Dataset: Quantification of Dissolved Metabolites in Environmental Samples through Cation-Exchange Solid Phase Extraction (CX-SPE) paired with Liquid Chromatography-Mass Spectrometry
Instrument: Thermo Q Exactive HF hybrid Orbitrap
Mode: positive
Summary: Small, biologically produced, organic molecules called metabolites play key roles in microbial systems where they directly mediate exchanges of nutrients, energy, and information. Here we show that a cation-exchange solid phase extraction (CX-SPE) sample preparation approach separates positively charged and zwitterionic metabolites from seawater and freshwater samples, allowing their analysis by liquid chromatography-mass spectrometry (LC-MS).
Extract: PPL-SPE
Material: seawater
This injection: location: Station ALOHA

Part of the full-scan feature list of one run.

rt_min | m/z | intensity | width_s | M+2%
9.07 | 141.051 | 2.7e4 | 24 | -
9.07 | 397.580 | 2.4e4 | 12 | -
9.07 | 98.097 | 2.1e4 | 14 | -
9.07 | 285.181 | 2.1e4 | 8 | -
9.07 | 105.070 | 2.1e4 | 13 | -
9.07 | 313.996 | 2.0e4 | 13 | -
9.07 | 161.096 | 1.9e4 | 10 | -
9.07 | 288.144 | 1.9e4 | 8 | -
9.08 | 349.994 | 9.5e4 | 37 | -
9.08 | 241.119 | 2.3e4 | 21 | -
9.08 | 426.559 | 2.1e4 | 6 | -
9.08 | 240.123 | 2.0e4 | 15 | -
9.08 | 249.124 | 2.0e4 | 19 | -
9.08 | 619.041 | 1.9e4 | 8 | -
9.10 | 503.124 | 1.1e5 | 24 | 40
9.10 | 368.601 | 3.6e4 | 13 | -
9.10 | 224.100 | 2.7e4 | 13 | -
9.10 | 289.176 | 2.6e4 | 16 | -
9.10 | 76.076 | 2.1e4 | 13 | -
9.10 | 226.144 | 2.0e4 | 8 | -
9.11 | 621.037 | 2.5e4 | 10 | -
9.11 | 266.102 | 2.4e4 | 17 | -
9.11 | 137.107 | 2.3e4 | 19 | -
9.11 | 258.134 | 2.1e4 | 6 | -
9.13 | 351.991 | 7.1e4 | 36 | -
9.13 | 178.058 | 3.1e4 | 68 | -
9.13 | 505.222 | 2.9e4 | 20 | -
9.13 | 308.010 | 2.5e4 | 20 | -
9.13 | 414.176 | 2.4e4 | 20 | -
9.13 | 722.510 | 2.4e4 | 19 | -
9.13 | 281.114 | 2.3e4 | 21 | -
9.13 | 145.076 | 2.2e4 | 27 | -
9.13 | 140.034 | 2.1e4 | 14 | -
9.13 | 613.246 | 2.1e4 | 6 | -
9.13 | 309.145 | 2.1e4 | 10 | -
9.13 | 89.060 | 1.9e4 | 9 | -
9.15 | 224.128 | 1.5e5 | 15 | -
9.15 | 294.033 | 1.2e5 | 39 | -
9.15 | 102.067 | 1.1e5 | 16 | -
9.15 | 407.953 | 5.3e4 | 33 | -
9.15 | 409.950 | 5.2e4 | 25 | -
9.15 | 226.108 | 3.0e4 | 51 | -
9.15 | 161.082 | 2.8e4 | 9 | -
9.15 | 119.090 | 2.6e4 | 28 | -
9.15 | 102.034 | 2.4e4 | 8 | -
9.15 | 152.071 | 1.9e4 | 8 | -
9.16 | 101.108 | 3.0e4 | 13 | -
9.16 | 158.093 | 2.7e4 | 10 | -
9.16 | 149.060 | 2.5e4 | 21 | -
9.16 | 97.065 | 2.4e4 | 29 | -
9.16 | 112.095 | 2.3e4 | 8 | -
9.16 | 112.040 | 2.0e4 | 11 | -
9.16 | 276.098 | 1.9e4 | 8 | -
9.18 | 155.082 | 1.2e5 | 13 | -
9.19 | 136.087 | 1.4e5 | 17 | -
9.19 | 151.098 | 1.1e5 | 12 | -
9.19 | 139.098 | 9.5e4 | 17 | -
9.19 | 149.082 | 8.8e4 | 31 | -
9.19 | 114.103 | 7.5e4 | 10 | -
9.19 | 144.113 | 5.5e4 | 15 | -
9.19 | 164.093 | 5.3e4 | 10 | -
9.19 | 141.077 | 4.1e4 | 13 | -
9.19 | 194.104 | 3.9e4 | 13 | -
9.19 | 220.119 | 3.9e4 | 14 | -
9.19 | 153.114 | 3.7e4 | 13 | -
9.19 | 128.118 | 3.6e4 | 13 | -
9.19 | 154.094 | 3.5e4 | 30 | -
9.19 | 206.103 | 3.3e4 | 9 | -
9.19 | 165.077 | 3.3e4 | 13 | -
9.19 | 197.104 | 3.0e4 | 10 | -
9.19 | 191.093 | 2.8e4 | 5 | -
9.19 | 191.129 | 2.4e4 | 12 | -
9.19 | 164.082 | 2.3e4 | 9 | -
9.19 | 173.082 | 2.3e4 | 8 | -
9.19 | 182.092 | 2.2e4 | 8 | -
9.19 | 153.066 | 2.2e4 | 11 | -
9.19 | 180.102 | 2.0e4 | 4 | -
9.19 | 271.130 | 1.8e4 | 11 | -
9.21 | 137.082 | 1.2e5 | 10 | -
9.21 | 154.098 | 9.8e4 | 12 | -
9.21 | 163.098 | 9.1e4 | 26 | -
9.21 | 100.087 | 8.6e4 | 11 | -
9.21 | 150.103 | 8.5e4 | 11 | -
9.21 | 130.098 | 8.0e4 | 18 | -
9.21 | 99.092 | 6.9e4 | 10 | -
9.21 | 155.093 | 5.9e4 | 15 | -
9.21 | 167.093 | 5.8e4 | 16 | -
9.21 | 116.082 | 5.7e4 | 14 | -
9.21 | 177.114 | 5.1e4 | 20 | -
9.21 | 100.051 | 5.0e4 | 25 | -
9.21 | 99.067 | 4.4e4 | 23 | -
9.21 | 208.119 | 3.8e4 | 9 | -
9.21 | 113.083 | 3.3e4 | 13 | -
9.21 | 180.113 | 3.2e4 | 13 | -
9.21 | 142.061 | 2.6e4 | 9 | -
9.21 | 121.029 | 2.2e4 | 35 | -
9.22 | 191.054 | 5.1e4 | 11 | -
9.22 | 152.046 | 5.1e4 | 13 | -
9.22 | 166.053 | 2.2e4 | 18 | -
9.24 | 105.045 | 1.2e5 | 16 | -
9.24 | 269.035 | 4.3e4 | 40 | -
9.24 | 98.061 | 2.7e4 | 15 | -
9.24 | 388.197 | 2.7e4 | 22 | -
9.24 | 239.103 | 2.5e4 | 9 | -
9.24 | 388.160 | 2.3e4 | 32 | -
9.24 | 300.145 | 2.1e4 | 21 | -
9.24 | 330.155 | 2.0e4 | 20 | -
9.26 | 272.144 | 7.9e4 | 153 | -
9.26 | 162.076 | 6.9e4 | 24 | -
9.26 | 439.211 | 4.4e4 | 199 | -
9.26 | 292.015 | 4.1e4 | 40 | -
9.26 | 158.081 | 2.7e4 | 127 | -
9.26 | 380.173 | 2.6e4 | 42 | -
9.26 | 428.192 | 2.2e4 | 22 | -
9.26 | 275.104 | 1.8e4 | 8 | -
9.27 | 89.035 | 4.0e4 | 43 | -
9.27 | 283.129 | 3.6e4 | 27 | -
9.27 | 196.097 | 3.6e4 | 15 | -
9.27 | 210.113 | 3.5e4 | 40 | -
9.27 | 198.149 | 3.0e4 | 20 | -
9.27 | 122.060 | 2.3e4 | 15 | -
9.27 | 158.118 | 2.0e4 | 29 | -
9.29 | 277.199 | 3.6e4 | 48 | -
9.29 | 216.095 | 3.2e4 | 26 | -
9.29 | 336.326 | 3.0e4 | 89 | -
9.29 | 133.064 | 2.9e4 | 21 | -
9.29 | 298.129 | 2.4e4 | 7 | -
9.29 | 358.149 | 2.4e4 | 34 | -
9.29 | 372.166 | 2.4e4 | 19 | -
9.29 | 265.118 | 2.3e4 | 6 | -
9.29 | 180.102 | 2.1e4 | 7 | -
9.29 | 242.103 | 1.8e4 | 10 | -
9.30 | 131.126 | 3.2e4 | 52 | -
9.30 | 152.118 | 2.9e4 | 18 | -
9.30 | 252.087 | 2.5e4 | 26 | -
9.30 | 240.123 | 2.4e4 | 12 | -
9.30 | 227.526 | 2.4e4 | 22 | -
9.30 | 360.165 | 2.3e4 | 28 | -
9.30 | 140.986 | 2.3e4 | 32 | -
9.30 | 251.985 | 2.0e4 | 14 | -
9.30 | 118.111 | 2.0e4 | 22 | -
9.32 | 168.069 | 1.2e5 | 23 | -
9.32 | 212.258 | 4.6e4 | 5 | -
9.32 | 386.181 | 2.9e4 | 47 | -
9.32 | 174.087 | 2.7e4 | 11 | -
9.32 | 412.160 | 2.4e4 | 6 | -
9.32 | 154.087 | 2.4e4 | 55 | -
9.32 | 465.912 | 2.3e4 | 18 | -
9.32 | 288.145 | 2.1e4 | 9 | -
9.32 | 313.143 | 2.0e4 | 24 | -
9.32 | 114.055 | 2.0e4 | 18 | -
9.32 | 370.150 | 1.8e4 | 37 | -
9.34 | 384.222 | 3.7e4 | 27 | -
9.34 | 182.033 | 3.1e4 | 32 | -
9.34 | 163.075 | 3.0e4 | 120 | -
9.34 | 400.160 | 2.9e4 | 19 | -
9.34 | 402.176 | 2.9e4 | 10 | -
9.34 | 336.181 | 2.7e4 | 56 | -
9.34 | 123.115 | 2.4e4 | 5 | -
9.34 | 346.150 | 2.3e4 | 27 | -
9.34 | 262.129 | 2.2e4 | 11 | -
9.34 | 105.070 | 2.2e4 | 6 | -
9.34 | 180.160 | 1.9e4 | 10 | -
9.34 | 444.187 | 1.9e4 | 7 | -
9.35 | 126.092 | 3.9e4 | 136 | -
9.35 | 183.996 | 3.4e4 | 15 | -
9.35 | 98.985 | 2.8e4 | 49 | -
9.35 | 211.867 | 2.4e4 | 9 | -
9.35 | 295.129 | 2.2e4 | 7 | -
9.37 | 105.045 | 1.1e5 | 24 | -
9.37 | 396.166 | 2.5e4 | 20 | -
9.37 | 113.046 | 2.2e4 | 16 | -
9.37 | 344.134 | 2.1e4 | 20 | -
9.37 | 354.051 | 2.1e4 | 9 | -
9.37 | 281.150 | 1.8e4 | 4 | -
9.38 | 264.145 | 3.3e4 | 19 | -
9.38 | 208.119 | 3.2e4 | 14 | -
9.38 | 198.011 | 2.8e4 | 18 | -
9.38 | 138.055 | 2.7e4 | 39 | -
9.38 | 248.113 | 1.8e4 | 8 | -
9.40 | 722.017 | 7.1e4 | 12 | -
9.40 | 139.988 | 2.8e4 | 35 | -
9.40 | 290.003 | 2.6e4 | 11 | -
9.40 | 550.063 | 2.6e4 | 6 | -
9.40 | 407.050 | 2.3e4 | 12 | -
9.40 | 128.071 | 2.1e4 | 56 | -
9.41 | 499.057 | 1.4e5 | 8 | -
9.41 | 716.025 | 1.3e5 | 10 | -
9.41 | 391.054 | 1.3e5 | 9 | -
9.41 | 442.060 | 8.8e4 | 9 | -
9.41 | 287.044 | 8.0e4 | 9 | -
9.41 | 450.048 | 7.3e4 | 8 | -
9.41 | 245.186 | 7.0e4 | 15 | -
9.41 | 345.003 | 6.9e4 | 13 | -
9.41 | 389.057 | 6.5e4 | 9 | -
9.41 | 395.048 | 6.3e4 | 9 | -
9.41 | 211.295 | 5.9e4 | 26 | -
9.41 | 212.900 | 5.8e4 | 26 | -
9.41 | 347.000 | 4.5e4 | 11 | -
9.41 | 344.042 | 4.0e4 | 9 | -
9.41 | 724.013 | 3.5e4 | 10 | -
9.41 | 194.104 | 3.4e4 | 5 | -
9.41 | 492.324 | 3.4e4 | 74 | -
9.41 | 232.044 | 2.7e4 | 5 | -
9.41 | 206.103 | 2.5e4 | 17 | -
9.41 | 656.070 | 2.5e4 | 5 | -
9.41 | 212.324 | 2.2e4 | 17 | -
9.41 | 374.145 | 2.0e4 | 5 | -
9.41 | 67.030 | 1.9e4 | 9 | -
9.41 | 269.114 | 1.7e4 | 10 | -
9.41 | 234.135 | 1.7e4 | 12 | -
9.43 | 342.045 | 1.6e5 | 9 | -
9.43 | 718.023 | 1.6e5 | 12 | -
9.43 | 179.041 | 1.5e5 | 9 | -
9.43 | 707.077 | 1.4e5 | 9 | -
9.43 | 82.946 | 1.4e5 | 32 | -
9.43 | 393.051 | 1.3e5 | 9 | -
9.43 | 177.044 | 1.3e5 | 9 | -
9.43 | 720.020 | 1.3e5 | 12 | -
9.43 | 501.054 | 1.3e5 | 8 | -
9.43 | 343.006 | 1.1e5 | 12 | -
9.43 | 497.061 | 1.1e5 | 9 | -
9.43 | 285.047 | 1.1e5 | 9 | -
9.43 | 721.055 | 1.1e5 | 9 | -
9.43 | 714.028 | 7.4e4 | 12 | -
9.43 | 283.050 | 7.0e4 | 8 | -
9.43 | 552.060 | 6.5e4 | 5 | -
9.43 | 554.057 | 6.3e4 | 6 | -
9.43 | 288.156 | 5.8e4 | 15 | -
9.43 | 658.067 | 5.6e4 | 6 | -
9.43 | 503.051 | 5.3e4 | 7 | -
9.43 | 341.009 | 5.1e4 | 13 | -
9.43 | 181.038 | 4.6e4 | 11 | -
9.43 | 553.059 | 4.0e4 | 7 | -
9.43 | 181.999 | 3.4e4 | 11 | -
9.43 | 313.983 | 3.1e4 | 10 | -
9.43 | 495.063 | 2.9e4 | 8 | -
9.43 | 429.198 | 2.7e4 | 18 | -
9.43 | 723.052 | 2.4e4 | 9 | -
9.43 | 224.100 | 2.4e4 | 148 | -
9.43 | 397.045 | 2.4e4 | 6 | -
9.43 | 318.155 | 2.4e4 | 29 | -
9.43 | 311.124 | 2.4e4 | 16 | -
9.43 | 294.134 | 2.1e4 | 18 | -
9.43 | 207.069 | 1.9e4 | 9 | -
9.43 | 169.097 | 1.9e4 | 7 | -
9.43 | 554.733 | 1.9e4 | 8 | -
9.45 | 539.227 | 6.9e4 | 90 | -
9.45 | 156.984 | 4.0e4 | 20 | -
9.45 | 96.922 | 3.8e4 | 29 | -
9.45 | 218.103 | 3.2e4 | 38 | -
9.45 | 119.090 | 2.7e4 | 184 | -
9.45 | 138.907 | 2.5e4 | 12 | -
9.45 | 388.197 | 2.5e4 | 11 | -
9.45 | 384.165 | 2.4e4 | 5 | -
9.45 | 213.160 | 2.3e4 | 17 | -
9.45 | 152.057 | 2.3e4 | 9 | -
9.45 | 414.176 | 2.0e4 | 16 | -
9.45 | 328.140 | 2.0e4 | 15 | -
9.45 | 109.102 | 1.9e4 | 13 | -
9.45 | 398.180 | 1.8e4 | 7 | -
9.46 | 326.124 | 2.6e4 | 11 | -
9.46 | 227.523 | 2.4e4 | 15 | -
9.46 | 252.138 | 2.3e4 | 34 | -
9.46 | 93.034 | 2.1e4 | 195 | -
9.46 | 400.197 | 1.7e4 | 7 | -
9.48 | 467.909 | 2.6e4 | 29 | -
9.48 | 416.215 | 2.5e4 | 19 | -
9.48 | 168.077 | 2.4e4 | 24 | -
9.48 | 149.060 | 2.3e4 | 17 | -
9.48 | 374.181 | 2.1e4 | 8 | -
9.48 | 209.154 | 2.0e4 | 33 | -
9.49 | 302.306 | 2.4e4 | 89 | -
9.49 | 425.179 | 2.2e4 | 17 | -
9.51 | 503.124 | 9.2e4 | 29 | -
9.51 | 144.102 | 6.5e4 | 224 | -
9.51 | 289.176 | 2.1e4 | 12 | -
9.51 | 397.580 | 2.0e4 | 10 | -
9.51 | 239.103 | 2.0e4 | 10 | -
9.51 | 217.089 | 1.9e4 | 10 | -
9.51 | 140.034 | 1.7e4 | 6 | -
9.53 | 561.082 | 4.0e4 | 9 | -
9.53 | 217.119 | 3.3e4 | 16 | -
9.53 | 369.102 | 2.7e4 | 7 | -
9.53 | 563.080 | 2.6e4 | 9 | -
9.53 | 368.601 | 2.4e4 | 24 | -
9.53 | 148.097 | 2.3e4 | 70 | -
9.53 | 99.075 | 2.3e4 | 9 | -
9.53 | 202.180 | 1.9e4 | 7 | -
9.53 | 122.060 | 1.8e4 | 7 | -
9.53 | 161.092 | 1.8e4 | 9 | -
9.53 | 195.113 | 1.7e4 | 27 | -
9.53 | 111.075 | 1.7e4 | 9 | -
9.54 | 354.099 | 7.2e4 | 67 | -
9.54 | 188.092 | 3.5e4 | 11 | -
9.54 | 317.171 | 2.3e4 | 39 | -
9.54 | 265.118 | 2.1e4 | 14 | -
9.54 | 313.996 | 1.8e4 | 8 | -
9.54 | 266.102 | 1.7e4 | 5 | -
9.56 | 466.991 | 3.7e4 | 43 | -
9.56 | 678.996 | 2.9e4 | 91 | -
9.56 | 352.047 | 2.8e4 | 67 | -
9.56 | 566.922 | 2.4e4 | 36 | -
9.56 | 121.029 | 2.2e4 | 26 | -
9.57 | 607.949 | 3.7e4 | 36 | -
9.57 | 420.121 | 2.8e4 | 48 | -
9.57 | 474.145 | 2.4e4 | 44 | -
9.60 | 464.993 | 4.1e4 | 60 | -
9.62 | 268.155 | 2.0e4 | 13 | -
9.62 | 180.160 | 1.9e4 | 7 | -
9.64 | 216.124 | 3.1e4 | 55 | -
9.64 | 656.253 | 2.3e4 | 30 | -
9.64 | 150.113 | 1.9e4 | 11 | -
9.65 | 271.130 | 1.9e4 | 6 | -
9.67 | 105.074 | 6.8e4 | 68 | -
9.67 | 257.150 | 4.8e4 | 150 | -
9.67 | 98.097 | 2.1e4 | 41 | -
9.67 | 524.216 | 2.0e4 | 14 | -
9.67 | 397.399 | 2.0e4 | 6 | -
9.67 | 315.301 | 1.6e4 | 11 | -
9.68 | 279.159 | 1.8e4 | 7 | -
9.70 | 187.144 | 3.1e4 | 73 | -
9.70 | 608.950 | 2.3e4 | 22 | -
9.70 | 193.002 | 2.1e4 | 17 | -
9.71 | 130.098 | 1.5e5 | 4 | -
9.71 | 117.066 | 1.3e5 | 4 | -
9.71 | 100.087 | 1.3e5 | 4 | -
9.71 | 138.066 | 1.2e5 | 4 | -
9.71 | 103.087 | 1.2e5 | 5 | -
9.71 | 89.072 | 1.2e5 | 5 | -
9.71 | 142.098 | 1.1e5 | 4 | -
9.71 | 114.103 | 1.1e5 | 4 | -
9.71 | 139.098 | 1.0e5 | 4 | -
9.71 | 123.067 | 9.9e4 | 3 | -
9.71 | 155.093 | 9.7e4 | 4 | -
9.71 | 99.092 | 9.1e4 | 4 | -
9.71 | 99.067 | 8.6e4 | 4 | -
9.71 | 167.093 | 8.3e4 | 8 | -
9.71 | 116.082 | 8.0e4 | 4 | -
9.71 | 117.103 | 7.8e4 | 6 | -
9.71 | 168.113 | 7.1e4 | 7 | -
9.71 | 144.113 | 7.0e4 | 8 | -
9.71 | 143.082 | 6.7e4 | 20 | -
9.71 | 178.109 | 5.3e4 | 6 | -
9.71 | 140.118 | 5.3e4 | 8 | -
9.71 | 208.119 | 5.2e4 | 3 | -
9.71 | 128.119 | 4.6e4 | 4 | -
9.71 | 184.108 | 4.1e4 | 16 | -
9.71 | 168.077 | 3.6e4 | 8 | -
9.71 | 180.113 | 3.6e4 | 25 | -
9.71 | 164.082 | 3.5e4 | 21 | -
9.71 | 133.063 | 3.0e4 | 9 | -
9.71 | 141.114 | 3.0e4 | 47 | -
9.71 | 120.056 | 2.7e4 | 26 | -
9.71 | 135.067 | 2.6e4 | 25 | -
9.71 | 169.097 | 2.6e4 | 26 | -
9.71 | 121.076 | 2.5e4 | 117 | -
9.71 | 76.076 | 2.2e4 | 21 | -
9.71 | 113.046 | 2.1e4 | 35 | -
9.71 | 68.050 | 2.0e4 | 29 | -
9.71 | 249.124 | 2.0e4 | 12 | -
9.71 | 281.150 | 1.9e4 | 11 | -
9.73 | 256.059 | 5.9e4 | 128 | -
9.73 | 166.086 | 3.5e4 | 21 | -
9.73 | 521.217 | 3.2e4 | 56 | -
9.73 | 355.935 | 3.2e4 | 110 | -
9.73 | 180.123 | 2.7e4 | 20 | -
9.73 | 722.510 | 2.2e4 | 108 | -
9.73 | 198.149 | 2.2e4 | 43 | -
9.73 | 275.104 | 1.8e4 | 21 | -
9.75 | 441.271 | 1.1e5 | 225 | -
9.75 | 339.621 | 1.0e5 | 35 | -
9.75 | 105.045 | 9.5e4 | 6 | -
9.75 | 456.027 | 7.0e4 | 243 | -
9.75 | 124.041 | 3.5e4 | 22 | -
9.75 | 154.050 | 3.2e4 | 18 | -
9.75 | 103.956 | 2.2e4 | 395 | -
9.76 | 431.014 | 9.4e4 | 290 | -
9.76 | 461.139 | 3.7e4 | 47 | -
9.76 | 407.050 | 2.4e4 | 16 | -
9.76 | 216.067 | 2.1e4 | 21 | -
9.76 | 225.087 | 2.0e4 | 14 | -
9.76 | 210.185 | 1.7e4 | 5 | -
9.78 | 222.113 | 2.3e4 | 58 | -
9.79 | 137.082 | 1.6e5 | 4 | -
9.79 | 154.098 | 1.4e5 | 5 | -
9.79 | 114.067 | 1.4e5 | 4 | -
9.79 | 103.087 | 1.3e5 | 5 | -
9.79 | 117.066 | 1.3e5 | 5 | -
9.79 | 100.087 | 1.3e5 | 4 | -
9.79 | 127.087 | 1.3e5 | 6 | -
9.79 | 151.098 | 1.2e5 | 5 | -
9.79 | 142.098 | 1.2e5 | 4 | -
9.79 | 131.082 | 1.1e5 | 5 | -
9.79 | 114.103 | 1.1e5 | 5 | -
9.79 | 169.109 | 1.0e5 | 8 | -
9.79 | 116.082 | 1.0e5 | 5 | -
9.79 | 155.093 | 9.9e4 | 8 | -
9.79 | 99.067 | 8.7e4 | 5 | -
9.79 | 117.103 | 8.4e4 | 4 | -
